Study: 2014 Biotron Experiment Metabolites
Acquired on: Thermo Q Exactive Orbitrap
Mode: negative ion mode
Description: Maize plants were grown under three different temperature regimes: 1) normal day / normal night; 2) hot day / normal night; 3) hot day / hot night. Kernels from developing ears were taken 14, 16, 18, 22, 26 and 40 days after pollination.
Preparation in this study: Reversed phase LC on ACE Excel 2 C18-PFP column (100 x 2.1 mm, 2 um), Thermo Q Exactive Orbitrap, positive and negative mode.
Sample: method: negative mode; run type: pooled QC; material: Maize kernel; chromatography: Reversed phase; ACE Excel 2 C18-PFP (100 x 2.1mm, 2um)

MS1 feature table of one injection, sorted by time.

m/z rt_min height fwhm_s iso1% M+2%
108.0122 0.77 2.1e5 2 - -
430.0155 0.77 2.0e5 3 - -
336.1405 0.77 1.9e5 2 - -
271.0814 0.77 1.6e5 1 - -
302.0391 0.77 1.6e5 1 - -
110.8987 0.77 1.5e5 2 - -
334.1256 0.77 1.4e5 1 - -
340.9792 0.77 1.4e5 1 - -
80.9743 0.77 1.4e5 2 - -
288.0755 0.77 1.1e5 2 - -
405.8944 0.77 8.9e4 3 - -
156.9252 0.77 8.8e4 2 - -
308.8318 0.77 8.6e4 2 - -
209.0811 0.77 8.5e4 2 - -
245.9154 0.77 8.5e4 2 - -
210.9496 0.77 8.4e4 4 - -
96.0087 0.77 8.0e4 2 - -
379.8514 0.77 7.9e4 1 - -
448.9169 0.77 7.9e4 2 - -
307.9166 0.77 7.7e4 2 - -
309.0368 0.77 7.5e4 2 - -
162.9823 0.77 7.0e4 3 - -
341.9992 0.77 6.4e4 1 - -
304.0435 0.77 6.3e4 1 - -
200.0050 0.77 6.1e4 2 - -
432.9098 0.77 5.6e4 3 - -
82.9713 0.77 5.4e4 2 - -
95.0247 0.77 5.4e4 2 - -
141.0306 0.77 5.2e4 3 - -
72.0084 0.77 5.1e4 4 - -
237.9887 0.77 5.0e4 2 - -
78.9584 0.77 4.5e5 3 - -
71.0131 0.77 4.2e5 1 - -
186.9646 0.77 4.0e5 3 - -
205.9623 0.77 3.9e5 2 - -
368.8351 0.77 3.6e5 4 - -
200.0175 0.77 3.6e5 3 - -
132.9461 0.77 3.5e5 3 - -
224.9205 0.77 3.1e5 5 - -
332.9543 0.77 3.0e5 2 - -
403.8954 0.77 2.7e5 3 - -
295.0644 0.77 2.7e5 3 - -
148.0614 0.77 1.9e5 3 - -
268.9832 0.77 1.9e5 2 - -
530.8868 0.77 1.7e5 4 - -
234.9002 0.77 1.6e5 4 - -
108.9018 0.77 1.6e5 3 - -
287.0496 0.77 1.6e5 2 - -
189.9887 0.77 1.4e5 2 - -
290.0914 0.77 1.4e5 3 - -
392.0591 0.77 1.4e5 2 - -
341.8948 0.77 1.1e5 1 - -
334.9516 0.77 1.1e5 2 - -
314.9051 0.77 1.1e5 2 - -
244.0072 0.77 1.0e5 2 - -
307.0610 0.77 1.0e5 1 - -
377.0854 0.77 1.0e5 3 - -
125.0242 0.77 9.9e4 1 - -
557.0061 0.77 9.3e4 2 - -
628.8637 0.77 8.5e4 2 - -
273.0016 0.77 8.3e4 4 - -
539.8273 0.77 8.3e4 2 - -
368.8250 0.77 7.9e4 3 - -
292.9231 0.77 7.6e4 2 - -
467.9707 0.77 7.5e4 2 - -
504.7676 0.77 7.4e4 2 - -
208.9466 0.77 7.2e4 3 - -
162.0407 0.78 3.0e5 3 - -
222.0614 0.78 2.9e5 4 - -
265.0202 0.78 2.8e5 3 - -
259.9810 0.78 2.6e5 2 - -
203.0204 0.78 1.8e5 2 - -
214.0486 0.78 1.7e5 3 - -
349.0168 0.78 1.7e5 2 - -
387.9213 0.78 1.6e5 2 - -
207.9594 0.78 1.5e5 2 - -
358.8737 0.78 1.4e5 3 - -
354.9270 0.78 1.2e5 2 - -
387.1611 0.78 1.1e5 2 - -
466.8113 0.78 1.0e5 2 - -
124.0073 0.78 1.0e5 2 - -
162.9203 0.78 9.5e4 3 - -
178.0720 0.78 9.2e4 3 - -
428.8555 0.78 7.8e4 2 - -
330.8792 0.78 4.9e5 3 - -
280.0350 0.78 4.9e5 3 - -
329.0866 0.78 4.6e5 2 - -
316.0547 0.78 4.6e5 3 - -
253.0564 0.78 4.0e5 4 - -
305.0638 0.78 3.2e5 2 - -
349.0539 0.78 3.2e5 4 - -
416.9273 0.78 2.6e5 3 - -
312.9838 0.78 2.4e5 3 - -
320.9180 0.78 2.3e5 4 - -
352.8611 0.78 2.1e5 3 - -
220.9912 0.78 2.1e5 3 - -
455.0463 0.78 1.7e5 1 - -
253.9835 0.78 1.5e5 2 - -
519.0505 0.78 1.5e5 3 - -
98.9734 0.78 1.3e5 3 - -
261.0376 0.78 1.2e5 4 - -
330.8694 0.78 8.0e4 2 - -
400.9529 0.78 7.8e4 1 - -
338.0366 0.78 7.0e4 2 - -
182.0790 0.78 6.4e4 2 - -
109.0405 0.78 6.1e4 2 - -
289.0323 0.79 3.5e5 4 - -
275.0172 0.79 3.4e5 3 - -
364.9556 0.79 3.1e5 3 - -
275.0538 0.79 2.6e5 2 - -
414.9816 0.79 2.3e5 2 - -
412.9648 0.79 2.3e5 3 - -
357.0698 0.79 2.1e5 3 - -
282.9621 0.79 1.5e5 3 - -
367.0645 0.79 1.5e5 2 - -
312.1124 0.79 1.4e5 2 - -
357.1509 0.79 1.3e5 2 - -
443.0468 0.79 1.2e5 2 - -
297.0102 0.79 1.2e5 2 - -
385.1459 0.79 6.6e4 2 - -
445.0159 0.79 6.4e4 2 - -
103.0033 0.79 6.1e4 2 - -
306.9025 0.79 4.8e4 4 - -
133.0274 0.79 4.3e5 3 - -
211.0820 0.79 4.3e5 3 - -
269.0873 0.79 4.0e5 3 - -
125.0243 0.79 3.9e5 4 - -
222.9411 0.79 3.7e5 3 - -
202.0120 0.79 2.9e5 4 - -
354.0108 0.79 2.6e5 3 - -
247.0588 0.79 2.5e5 2 - -
147.0298 0.79 2.3e5 3 - -
280.9851 0.79 2.3e5 2 - -
405.0196 0.79 2.1e5 1 - -
317.0546 0.79 1.9e5 2 - -
241.0112 0.79 1.8e5 3 - -
186.0382 0.79 1.8e5 2 - -
168.9905 0.79 1.7e5 4 - -
347.1197 0.79 1.6e5 3 - -
348.9816 0.79 1.5e5 2 - -
206.9675 0.79 1.5e5 3 - -
378.9804 0.79 1.4e5 3 - -
363.0098 0.79 1.4e5 3 - -
403.0042 0.79 1.3e5 4 - -
254.0703 0.79 1.3e5 1 - -
78.9562 0.79 1.1e5 3 - -
246.9180 0.79 6.2e4 2 - -
191.0194 0.80 4.2e5 3 - -
85.0289 0.80 3.2e5 3 - -
421.0747 0.80 2.2e5 5 - -
360.9942 0.80 2.0e5 3 - -
333.0592 0.80 1.9e5 5 - -
231.0210 0.80 1.7e5 3 - -
429.1411 0.80 1.7e5 2 - -
266.0883 0.80 1.6e5 2 - -
176.0562 0.80 1.5e5 2 - -
95.0134 0.80 1.5e5 2 - -
351.0694 0.80 1.3e5 3 - -
287.0341 0.80 1.3e5 1 - -
267.0354 0.80 1.2e5 2 - -
303.0598 0.80 8.1e4 2 - -
342.8992 0.80 6.0e4 3 - -
232.8926 0.80 4.8e5 4 - -
291.0482 0.80 4.5e5 3 - -
385.1154 0.80 4.3e5 3 - -
417.9122 0.80 3.2e5 2 - -
116.9284 0.80 2.7e5 4 - -
354.9945 0.80 2.1e5 1 - -
89.9909 0.80 1.8e5 2 - -
115.0399 0.80 1.6e5 3 - -
352.0521 0.80 1.6e5 2 - -
488.9692 0.80 1.5e5 2 - -
257.9338 0.80 1.5e5 3 - -
107.0347 0.80 8.6e4 3 - -
175.0723 0.80 7.2e4 3 - -
129.0194 0.81 4.2e5 8 - -
276.0404 0.81 3.8e5 2 - -
303.9599 0.81 3.8e5 3 - -
383.1001 0.81 3.5e5 2 - -
301.0645 0.81 2.5e5 3 - -
354.1091 0.81 2.5e5 2 - -
379.9547 0.81 2.2e5 1 - -
178.0482 0.81 2.2e5 5 - -
124.9913 0.81 1.9e5 2 - -
481.9867 0.81 1.8e5 2 - -
319.9247 0.81 1.5e5 2 - -
413.1099 0.81 1.4e5 2 - -
384.1190 0.81 1.3e5 2 - -
199.0010 0.81 8.1e4 6 - -
243.0276 0.81 7.5e4 3 - -
339.0208 0.81 7.3e4 3 - -
397.1151 0.81 7.0e4 3 - -
239.0772 0.81 4.4e5 4 - -
219.0979 0.81 4.2e5 3 - -
184.0015 0.81 4.0e5 3 - -
444.0318 0.81 3.9e5 2 - -
466.9876 0.81 3.8e5 2 - -
406.9656 0.81 3.4e5 2 - -
352.0924 0.81 3.3e5 2 - -
205.0521 0.81 3.2e5 3 - -
